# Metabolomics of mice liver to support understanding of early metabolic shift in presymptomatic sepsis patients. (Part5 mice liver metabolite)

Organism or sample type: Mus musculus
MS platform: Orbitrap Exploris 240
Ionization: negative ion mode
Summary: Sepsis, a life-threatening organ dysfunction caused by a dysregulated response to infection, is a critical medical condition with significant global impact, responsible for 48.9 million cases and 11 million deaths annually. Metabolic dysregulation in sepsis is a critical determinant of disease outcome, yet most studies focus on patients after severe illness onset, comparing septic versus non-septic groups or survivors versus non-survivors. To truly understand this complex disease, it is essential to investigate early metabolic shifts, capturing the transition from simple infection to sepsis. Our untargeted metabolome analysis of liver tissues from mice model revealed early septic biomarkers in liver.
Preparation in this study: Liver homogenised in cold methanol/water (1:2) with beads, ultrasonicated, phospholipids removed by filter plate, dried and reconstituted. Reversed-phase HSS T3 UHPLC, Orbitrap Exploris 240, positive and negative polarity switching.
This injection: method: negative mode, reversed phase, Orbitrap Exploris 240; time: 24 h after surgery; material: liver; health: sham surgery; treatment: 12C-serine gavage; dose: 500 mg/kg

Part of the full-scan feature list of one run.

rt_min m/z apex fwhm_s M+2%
9.78 125.873 1.4e6 66 -
9.78 127.870 8.5e5 70 -
9.80 68.996 1.2e6 5 -
9.91 100.934 9.1e5 8 -
9.94 68.996 1.3e6 10 -
9.94 337.206 6.0e5 4 -
9.97 612.331 3.4e5 4 -
9.99 606.039 4.8e5 4 25
10.02 339.200 1.9e6 6 4
10.02 588.331 5.5e5 4 7
10.03 145.931 2.5e6 45 -
10.04 564.331 1.0e6 5 7
10.05 68.996 1.5e6 11 -
10.08 100.934 9.4e5 7 -
10.12 100.934 1.8e6 15 -
10.20 68.996 1.2e6 6 -
10.24 381.232 3.9e5 4 -
10.37 100.934 7.9e5 4 -
10.38 125.873 1.4e6 45 -
10.40 68.996 1.3e6 9 -
10.42 100.934 1.5e6 5 -
10.61 100.934 1.8e6 13 -
10.68 68.996 1.3e6 9 -
10.71 100.934 8.3e5 5 -
10.78 100.934 2.0e6 8 -
10.81 68.996 1.3e6 3 -
10.84 68.996 1.3e6 8 -
10.91 100.934 3.3e6 5 -
10.91 145.931 3.2e6 36 -
10.91 200.859 6.5e5 5 -
10.91 101.934 3.4e5 5 -
10.94 529.802 8.9e5 5 -
10.94 352.853 6.7e5 5 -
10.94 515.823 3.1e5 5 -
11.05 68.996 1.3e6 8 -
11.07 145.931 2.6e6 3 -
11.09 125.873 1.5e6 63 -
11.15 68.996 1.3e6 13 -
11.26 100.934 3.5e6 3 -
11.26 200.859 7.8e5 3 -
11.26 529.803 6.9e5 3 -
11.26 352.854 5.6e5 3 -
11.26 101.934 3.6e5 3 -
11.32 68.996 1.3e6 11 -
11.35 100.934 9.1e5 4 -
11.54 68.996 1.3e6 10 -
11.60 100.934 1.7e6 16 -
11.71 100.934 3.0e6 3 -
11.71 352.853 5.4e5 3 -
11.71 529.802 5.0e5 3 -
11.72 68.996 1.3e6 9 -
11.76 145.931 3.2e6 50 -
11.77 100.934 2.8e6 3 -
11.81 68.996 1.2e6 9 -
11.94 100.934 1.8e6 12 -
11.95 145.931 3.2e6 34 -
12.05 68.996 1.3e6 5 -
12.09 100.934 4.0e6 3 -
12.09 529.803 5.5e5 3 -
12.09 352.854 5.2e5 3 -
12.09 101.934 4.3e5 3 -
12.10 68.996 1.2e6 4 -
12.20 68.996 1.2e6 5 -
12.29 68.996 1.2e6 7 -
12.32 68.996 1.3e6 5 -
12.38 100.934 8.8e5 3 -
12.42 68.996 1.3e6 11 -
12.44 100.934 1.5e6 5 -
12.45 529.802 6.1e5 3 -
12.51 100.934 1.0e6 5 -
12.53 68.996 1.2e6 3 -
12.61 145.931 3.1e6 20 -
12.61 100.934 1.7e6 7 -
12.62 68.996 1.3e6 4 -
12.70 100.934 2.6e6 6 -
12.70 529.802 6.7e5 3 -
12.72 68.996 1.2e6 9 -
12.80 68.996 1.2e6 5 -
12.80 100.934 9.2e5 4 -
12.89 145.931 3.6e6 22 -
12.89 100.934 3.1e6 5 -
12.89 125.873 1.6e6 85 -
12.89 200.859 1.2e6 4 -
12.89 529.803 1.1e6 3 -
12.89 352.853 5.2e5 3 -
12.89 515.823 4.1e5 3 -
13.00 100.934 9.1e5 5 -
13.04 68.996 1.2e6 20 -
13.09 100.934 8.8e5 4 -
13.17 100.934 2.3e6 5 -
13.17 529.803 5.0e5 3 -
13.19 145.931 3.3e6 35 -
13.26 100.934 1.6e6 9 -
13.28 529.803 8.0e5 3 -
13.28 515.824 3.3e5 3 -
13.35 68.996 1.2e6 12 -
13.44 100.934 1.7e6 5 -
13.46 102.949 4.1e5 249 -
13.56 100.934 1.5e6 3 -
13.74 68.996 1.3e6 12 -
